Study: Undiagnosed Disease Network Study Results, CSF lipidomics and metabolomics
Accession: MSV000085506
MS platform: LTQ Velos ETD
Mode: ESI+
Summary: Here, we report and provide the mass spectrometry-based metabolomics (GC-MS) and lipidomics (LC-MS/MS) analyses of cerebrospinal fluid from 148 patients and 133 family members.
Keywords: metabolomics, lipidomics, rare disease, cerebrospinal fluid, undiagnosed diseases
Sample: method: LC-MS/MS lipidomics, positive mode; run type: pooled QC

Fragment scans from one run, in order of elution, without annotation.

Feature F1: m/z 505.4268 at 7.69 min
447.290,999
488.275,300
487.319,213
445.221,52
411.186,38
461.028,34
469.358,32
496.862,24

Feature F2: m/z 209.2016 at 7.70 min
191.149,999
182.225,332
148.998,290
167.151,289
192.130,260
139.135,246
151.173,117
163.180,103
153.159,91
181.158,64

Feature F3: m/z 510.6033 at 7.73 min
192.096,999
210.129,773
163.118,518
191.091,398
193.102,397
164.123,349
162.111,93
211.134,72
133.085,58
134.091,49

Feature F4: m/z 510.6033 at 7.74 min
210.127,999
492.531,603
491.602,419
192.113,360
463.664,272
191.152,180
193.089,137
163.134,129
209.259,91
211.090,73

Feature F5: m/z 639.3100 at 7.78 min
583.251,999
527.188,310
582.248,250
526.185,152
639.315,142
394.091,88
395.093,71
393.088,49
337.025,31
338.028,30

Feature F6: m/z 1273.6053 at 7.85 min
581.245,999
637.311,241
525.185,229
526.166,67
477.725,62
369.187,54
920.946,53
375.131,51
1189.397,50
516.875,49

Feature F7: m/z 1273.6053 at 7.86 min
637.322,999
581.274,359
525.180,114

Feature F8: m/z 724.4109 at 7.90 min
638.216,999
706.783,617
715.786,295
637.332,273
648.746,226
425.034,151
642.684,141
707.550,141
689.359,136
690.441,135

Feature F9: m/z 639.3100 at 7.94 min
583.250,999
527.187,294
582.248,218
639.314,152
526.184,146
394.091,78
395.093,67
393.087,48
338.029,30
337.025,28

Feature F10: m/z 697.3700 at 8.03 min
637.323,999
680.357,192
679.492,149
626.152,143
689.090,140
638.523,95
678.736,78
470.365,64
641.338,60
567.401,53

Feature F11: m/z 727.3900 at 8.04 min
669.334,999
727.385,376
613.270,350
369.184,85
557.218,35
469.082,21

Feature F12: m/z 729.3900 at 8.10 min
670.338,999
614.275,735
671.340,519
370.188,341
369.184,320
615.277,293
558.210,237
613.270,225
669.333,191
557.206,97

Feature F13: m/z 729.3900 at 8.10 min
670.334,999
669.390,203
671.312,185

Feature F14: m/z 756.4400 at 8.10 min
669.335,999
613.271,463
133.086,148
369.183,131
756.438,131
454.962,36
100.944,35
172.012,35
251.978,30
364.162,30

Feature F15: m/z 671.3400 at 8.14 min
370.187,999
614.275,982
615.277,810
369.184,679
558.212,586
671.340,445
559.215,384
371.190,381
181.027,276
313.121,276

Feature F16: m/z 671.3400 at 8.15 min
614.439,999
615.247,467
613.703,211
370.210,57
558.259,54
369.201,40
559.216,30
371.240,20

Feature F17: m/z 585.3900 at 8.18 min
220.178,999
219.175,888
221.181,393
133.086,100
163.113,29
177.113,27
164.116,24

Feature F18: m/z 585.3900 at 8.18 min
220.131,999
219.142,919
221.130,374
371.213,84
567.438,70
568.399,53
512.342,37
511.457,28
203.135,22

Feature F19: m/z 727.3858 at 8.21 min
669.333,999
613.271,686
369.184,285
557.207,163
413.810,66
288.028,59
720.777,57
549.937,55
314.053,52
626.212,52

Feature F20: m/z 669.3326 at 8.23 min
369.184,999
613.270,957
557.207,542
669.334,450
313.121,292
181.026,172
283.110,107
245.094,72
383.200,36
501.145,32

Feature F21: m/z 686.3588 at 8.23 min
669.328,999
668.305,108
468.104,95

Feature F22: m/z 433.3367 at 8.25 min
205.106,999
206.112,978
163.117,652
223.139,649
373.316,236
162.111,186
191.112,84
372.310,61
204.100,56
164.101,45

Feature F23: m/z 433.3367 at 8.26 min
223.176,999
401.354,608
400.474,216
373.327,150
205.153,143
415.358,134
206.130,114
414.363,90
372.355,52
222.278,44

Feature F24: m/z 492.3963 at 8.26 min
434.410,999
433.332,848
475.272,695
447.420,661
457.131,627
483.550,515
432.205,425
474.240,415
111.029,341
448.296,198

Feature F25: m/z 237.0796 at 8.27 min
219.271,999
237.078,912
179.204,148
177.181,99
194.155,97
181.139,76
191.230,75
137.141,70
195.242,52
163.197,46

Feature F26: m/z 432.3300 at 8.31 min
222.112,999
400.365,648
414.376,208
205.132,167
372.359,152
399.460,127
166.128,89
204.146,82
413.452,57
371.364,31

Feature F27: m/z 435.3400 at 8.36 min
206.111,999
207.115,819
224.143,671
205.106,492
163.117,477
379.183,452
375.324,378
225.147,354
164.121,329
223.138,281

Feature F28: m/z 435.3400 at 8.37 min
224.109,999
403.274,953
225.105,706
402.296,521
223.108,381
417.295,347
379.114,332
416.364,306
375.277,231
207.085,196

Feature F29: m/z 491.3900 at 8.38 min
473.414,999
483.078,386
474.305,335
433.260,220
431.226,203
455.408,190
403.173,115
472.512,115
447.202,113
432.154,111

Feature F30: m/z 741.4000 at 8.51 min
522.338,999
219.175,760
683.349,721
521.335,515
220.179,492
627.287,263
170.057,258
303.167,211
523.342,159
304.170,112

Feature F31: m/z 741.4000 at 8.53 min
683.400,999
522.373,494
521.392,247
219.175,175
523.366,149
220.142,96
723.508,81
303.168,60
722.614,43
681.435,32

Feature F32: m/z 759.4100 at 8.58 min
401.210,999
701.360,363
283.264,125
245.095,87
241.064,61
371.199,58
284.267,31
682.337,29
345.146,25
683.352,21

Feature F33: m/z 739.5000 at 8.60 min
739.502,999
521.335,164
219.175,130
303.167,41
170.057,32
388.224,8
721.493,7

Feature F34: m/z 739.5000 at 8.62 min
521.294,999
219.136,316
522.288,163
303.110,140
721.402,82
722.365,34
203.072,26
683.489,25
220.159,25
170.094,24

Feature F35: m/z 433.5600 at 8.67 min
133.083,999
114.067,49
223.139,32
206.112,32
133.107,30
205.106,30

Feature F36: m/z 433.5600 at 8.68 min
133.051,999
223.117,403
415.434,357
401.316,169
416.268,160
400.315,92
373.332,73
414.797,71
320.989,62
206.214,60

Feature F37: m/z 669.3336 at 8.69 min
369.184,999
613.271,920
557.208,547
669.335,393
313.121,310
181.027,182
283.110,117
245.095,76
501.146,37
227.048,32

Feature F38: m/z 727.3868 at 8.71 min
669.190,999
709.467,385
667.358,313
671.243,235
691.602,108
718.417,97
467.463,90
683.042,90
581.335,84
641.737,74

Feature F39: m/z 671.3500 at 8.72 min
363.173,999
419.237,551
197.058,514
575.352,480
615.277,446
370.187,378
614.275,330
369.184,265
671.340,255
559.215,208

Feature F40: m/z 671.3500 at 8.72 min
614.424,999
615.278,389
593.388,257
613.651,201
639.367,146
575.419,127
621.363,67
653.412,65
370.237,51
558.316,50

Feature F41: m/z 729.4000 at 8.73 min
197.058,999
575.351,879
419.236,649
475.299,609
593.363,596
671.349,566
363.173,391
621.311,268
576.354,194
565.249,136

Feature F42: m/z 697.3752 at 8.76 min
639.301,999
641.313,153
679.282,133
680.478,93
653.100,72
637.252,69
623.356,30
583.239,28
325.237,23
569.548,23

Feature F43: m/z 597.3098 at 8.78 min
219.174,999
331.131,949
295.198,439
339.249,352
115.840,327
277.997,320
179.864,278

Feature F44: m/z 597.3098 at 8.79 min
579.384,999
537.526,777
387.207,653
580.308,621
536.415,468
219.180,425
565.487,425
295.295,375
564.572,366
578.530,337

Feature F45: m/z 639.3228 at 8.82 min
527.198,999
363.173,557
583.260,550
307.111,144
471.135,130
639.323,108
419.236,103
165.032,85
509.188,27

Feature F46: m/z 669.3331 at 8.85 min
369.184,999
613.271,923
557.208,568
669.334,405
313.121,321
181.027,189
283.110,129
245.095,77
501.146,43
189.032,33

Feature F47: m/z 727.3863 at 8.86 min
669.440,999
708.996,429
709.715,407
667.482,376
710.438,300
653.302,296
626.556,264
163.178,246
317.338,233
547.470,230

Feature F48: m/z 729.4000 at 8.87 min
671.390,999
670.518,152
669.324,81
711.586,52
712.574,36

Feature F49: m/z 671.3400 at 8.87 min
615.277,999
370.187,764
671.339,598
614.274,546
369.184,507
559.215,478
371.190,459
558.212,376
363.173,290
314.124,196

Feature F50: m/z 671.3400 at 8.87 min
615.276,999
593.352,443
614.328,365
639.321,248
575.366,219
671.349,123
653.343,114
621.328,113
613.330,51
559.238,50

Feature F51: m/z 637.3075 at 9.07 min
353.189,999
581.294,687
581.229,499
525.171,246
525.234,186
165.032,142
393.088,139
297.126,119
241.064,73
337.025,60

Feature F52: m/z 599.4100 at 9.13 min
220.178,999
219.175,951
221.181,350
406.976,32
389.273,28
194.193,28
577.799,26
558.322,26
563.386,24
231.807,23

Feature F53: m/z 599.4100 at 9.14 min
220.138,999
219.148,920
582.314,362
221.127,351
581.455,258
526.244,60
525.362,54
580.501,52

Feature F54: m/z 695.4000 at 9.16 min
637.343,999
695.396,502
581.280,149
353.188,37

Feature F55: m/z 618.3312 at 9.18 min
562.158,999
600.315,336
601.335,268
400.240,208
533.074,166
583.272,157
558.396,139
560.259,122
506.048,106
338.151,95

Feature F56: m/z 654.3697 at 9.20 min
637.401,999
636.522,103
436.174,78
569.055,58
598.357,56
596.277,42
594.313,40
618.374,34
595.353,30
597.170,23

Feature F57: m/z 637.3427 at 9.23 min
353.189,999
637.345,995
581.287,874
525.226,220
165.032,149
581.215,132
297.126,123
525.160,75
241.063,72
393.088,52

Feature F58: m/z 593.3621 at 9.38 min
475.241,999
419.221,390
537.280,121
363.174,62
575.391,25

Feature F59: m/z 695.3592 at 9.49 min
184.074,999
185.078,126
264.047,65
223.084,55
337.863,51
472.392,51
255.237,46

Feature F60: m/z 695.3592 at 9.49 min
184.087,999
637.301,512
635.199,254
610.165,195
677.322,187
651.028,182
621.130,144
678.112,119
536.906,112
364.990,110

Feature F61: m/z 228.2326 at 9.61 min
211.133,999
193.119,839
228.235,837
175.102,330
210.172,167
95.065,36
151.141,32
109.136,30
115.114,22
88.037,21

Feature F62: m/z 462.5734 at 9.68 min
145.085,999
143.104,385
444.826,247
146.064,33
444.014,31
162.103,23
446.183,22

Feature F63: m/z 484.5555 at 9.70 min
467.322,999

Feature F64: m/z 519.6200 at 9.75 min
513.800,999
501.397,428
502.339,208
459.334,207
387.286,111
431.342,111
484.360,96
460.100,88
474.861,73
507.840,70

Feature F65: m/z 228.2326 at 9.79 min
211.165,999
193.118,852
175.164,355
210.201,164
102.086,24

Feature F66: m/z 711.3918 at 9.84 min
653.293,999
561.341,311
651.176,222
693.240,193
652.503,182
703.243,132
369.227,95
702.286,88
479.263,77
626.027,76

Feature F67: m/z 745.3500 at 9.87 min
687.300,999
631.236,635
509.281,567
133.086,267
745.343,253
259.085,141
575.178,113
177.113,81
387.156,74
694.758,57

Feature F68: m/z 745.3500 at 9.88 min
687.318,999
727.549,376
728.647,249
509.328,83
685.529,23

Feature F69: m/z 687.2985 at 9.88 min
631.238,999
575.175,930
387.150,828
331.087,360
198.993,312
519.112,207
687.301,191
632.243,112
576.178,89
388.154,53

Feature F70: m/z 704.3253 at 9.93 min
687.342,999
695.366,545
696.130,154
648.363,53
569.151,43

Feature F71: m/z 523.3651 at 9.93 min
237.103,999
463.309,285
194.096,207
464.310,76
103.955,67
469.765,52
95.086,52
230.032,50
181.085,48
431.088,48

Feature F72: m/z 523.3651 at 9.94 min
237.096,999
465.377,548
505.347,325
463.403,209
464.448,115
490.856,96
479.356,78
506.292,77
477.540,69
377.224,64

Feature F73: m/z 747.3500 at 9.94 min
689.283,999
688.282,460
687.265,183
738.919,153
729.511,123
730.614,68
562.279,49
506.254,47
711.480,41
618.323,37

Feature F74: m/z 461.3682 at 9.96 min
205.106,999
206.112,975
163.117,664
223.139,628
401.348,202
162.111,199
191.112,78
204.100,62
400.341,55
164.101,53

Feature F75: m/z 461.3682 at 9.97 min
223.130,999
429.314,710
428.342,262
205.143,203
401.341,184
443.354,178
206.111,161
442.340,104
222.264,77
400.355,66

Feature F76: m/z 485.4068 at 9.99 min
185.115,999
125.093,496
167.082,113
144.066,64

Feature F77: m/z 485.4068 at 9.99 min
427.358,999
425.286,136
453.551,124
467.441,103

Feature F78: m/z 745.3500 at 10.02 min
687.256,999
727.473,495
728.607,267
685.354,75
687.963,61
615.385,42
660.298,37
661.107,33
689.428,31
713.495,28

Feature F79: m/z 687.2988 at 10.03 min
631.237,999
575.174,927
387.150,804
331.087,334
198.993,290
519.111,191
687.300,185
239.047,33
275.025,26
147.117,25

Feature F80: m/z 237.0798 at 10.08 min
219.156,999
179.189,262
104.144,172
177.127,160
201.161,136
195.184,112
191.193,108
209.232,93
109.104,82
166.204,61

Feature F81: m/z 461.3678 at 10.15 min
205.106,999
206.112,893
163.117,615
223.139,548
162.111,195
401.348,190
149.024,70
191.112,65
204.100,48
400.342,46

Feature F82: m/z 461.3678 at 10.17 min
223.080,999
429.317,795
443.359,357
401.301,273
428.293,272
303.244,180
205.101,175
289.127,170
206.177,155
444.257,155

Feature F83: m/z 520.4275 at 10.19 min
503.336,999
502.442,511
485.311,186
461.144,159
462.253,134
435.048,113
460.145,111
371.190,108
435.928,63
511.778,57

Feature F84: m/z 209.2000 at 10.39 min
191.140,999
182.207,411
167.188,411
149.100,388
151.049,142
163.177,118
192.198,92
153.130,91
166.153,83
124.143,76

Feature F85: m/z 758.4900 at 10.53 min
505.192,999
374.172,251
740.507,228
702.417,175
219.136,138
698.583,121
701.321,119
741.524,112
700.546,109
627.260,84

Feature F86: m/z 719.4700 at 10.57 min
702.363,999
663.321,189
646.356,163
645.264,56
534.221,28
700.820,28
191.119,25
192.103,23

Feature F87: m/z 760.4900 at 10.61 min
699.918,999
219.175,907
570.232,793
506.240,770
184.075,468
120.966,425
760.497,396
343.130,382
408.258,374
374.208,373

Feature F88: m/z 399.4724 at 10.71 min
311.295,999
213.055,687
199.073,447
115.072,187
267.120,106
299.163,103
376.458,99
181.084,89
327.280,82
284.257,73

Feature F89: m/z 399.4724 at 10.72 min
311.275,999
358.434,638
299.132,432
381.262,148
199.135,52
339.206,47
382.279,44
255.128,43
311.907,37
267.165,33

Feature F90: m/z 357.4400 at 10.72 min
357.440,999
356.435,124
357.148,57
356.352,6

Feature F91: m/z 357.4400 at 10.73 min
339.223,999
340.255,371
297.102,351
269.164,282
283.227,280
321.384,176
311.349,169
209.122,159
225.173,141
282.252,101

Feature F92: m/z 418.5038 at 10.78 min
376.457,999
357.440,252
377.460,224
375.452,49
180.102,47
120.081,37
116.053,29
358.375,24
358.335,23
358.358,20

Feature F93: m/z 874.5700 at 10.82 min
874.562,999
789.285,401
857.611,239
814.158,217
856.694,165
815.979,161
816.611,149
503.238,139
831.098,118
773.451,116

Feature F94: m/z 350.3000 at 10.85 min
350.304,999
171.120,937
218.158,128
143.089,102
115.094,75
133.105,32
117.073,26
135.084,25

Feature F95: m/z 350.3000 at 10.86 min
350.304,999
171.118,629
218.097,579
332.213,73
333.194,46
143.083,34
115.151,23

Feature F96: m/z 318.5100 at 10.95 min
111.094,999
144.170,56
140.160,46
236.250,45
268.743,38

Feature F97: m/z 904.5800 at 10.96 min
887.686,999
856.650,203
800.535,197
886.443,67
341.389,51
385.374,48
782.679,31
635.473,30
846.504,27
857.559,26

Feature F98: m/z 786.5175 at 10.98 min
768.485,999
748.525,655
533.164,643
636.567,610
769.568,534
730.382,422
728.547,397
502.205,381
727.642,353
726.536,342

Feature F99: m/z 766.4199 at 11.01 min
766.425,999
184.074,172
710.377,54
548.266,52
547.263,48
330.108,38
370.173,36
219.176,29
133.086,22
705.468,20

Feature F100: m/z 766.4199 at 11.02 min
749.588,999
548.349,586
710.407,384
547.454,198
748.645,171
706.546,158
707.519,117
588.372,108
184.108,89
330.178,88

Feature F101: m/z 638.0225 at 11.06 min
581.380,999
582.302,905
629.279,742
630.122,107
619.506,91
620.564,91
602.471,69
580.428,65
578.475,61
553.188,54

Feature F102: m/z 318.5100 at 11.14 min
111.121,999
126.100,161
301.284,155
243.078,136
112.070,131
110.146,130
156.202,107
138.094,102
271.122,97
96.025,93

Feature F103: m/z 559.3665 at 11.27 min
541.191,999
503.362,497
542.271,361
499.277,282
342.971,104
446.990,94
471.292,87
443.247,87
415.391,84
309.249,84

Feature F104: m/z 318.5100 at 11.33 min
301.133,999
190.925,465
124.991,382
157.159,353
169.158,253
123.075,215
240.263,194
298.769,176
230.268,131
283.340,128

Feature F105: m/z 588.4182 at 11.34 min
571.419,999
570.632,899
553.292,852
528.164,623
530.383,469
503.153,418
501.457,401
569.799,373
529.374,306
552.299,294

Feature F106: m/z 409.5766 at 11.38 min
109.111,999
108.113,63
390.974,33
110.092,21

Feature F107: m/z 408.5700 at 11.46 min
109.084,999
108.092,458
375.723,307
391.364,48
349.381,45
389.752,39
296.169,28
374.976,26
321.301,26
351.204,24

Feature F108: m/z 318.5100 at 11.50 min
111.129,999
301.210,568
191.242,352
157.156,219
169.165,139
96.072,138
140.179,125
115.136,118
113.100,94
190.229,88

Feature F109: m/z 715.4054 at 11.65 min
659.411,999
603.351,93

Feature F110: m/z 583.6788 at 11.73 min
525.536,999
524.563,732
565.242,464
566.415,433
219.109,418
379.113,201
453.182,200
523.195,191
526.262,177
499.164,174

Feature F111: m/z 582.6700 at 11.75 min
565.503,999
524.570,627
564.342,522
523.326,437
522.252,282
525.357,247
526.250,240
497.292,219
508.926,203
547.379,121

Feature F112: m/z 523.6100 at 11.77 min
206.112,999
205.106,781
164.123,599
224.145,567
163.117,482
223.139,238
207.118,207
204.100,107
505.605,67
191.112,62

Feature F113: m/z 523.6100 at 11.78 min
491.544,999
224.123,429
490.566,295
505.609,217
223.129,196
206.085,185
205.102,159
164.114,39
207.114,39
163.112,33

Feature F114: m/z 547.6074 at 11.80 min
547.609,999
530.442,11
529.424,7

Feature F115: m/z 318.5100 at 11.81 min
301.224,999
157.128,815
143.143,428
99.136,381
115.144,274
283.256,250
97.132,240
169.171,192
191.097,181
233.966,177

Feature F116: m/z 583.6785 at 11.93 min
219.256,999
567.531,979
566.369,809
523.221,718
565.260,709
525.256,544
499.068,334
524.326,320
551.460,318
495.300,309

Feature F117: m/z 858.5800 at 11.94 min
802.424,999
801.474,523
773.148,214
640.340,178
800.285,158
840.771,152
798.734,136
822.478,117
798.106,88
746.435,85

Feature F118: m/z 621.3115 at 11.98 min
565.208,999
621.320,565
509.186,375
335.206,175
271.267,152
241.264,87
433.172,64
279.125,54
215.204,42
453.129,38
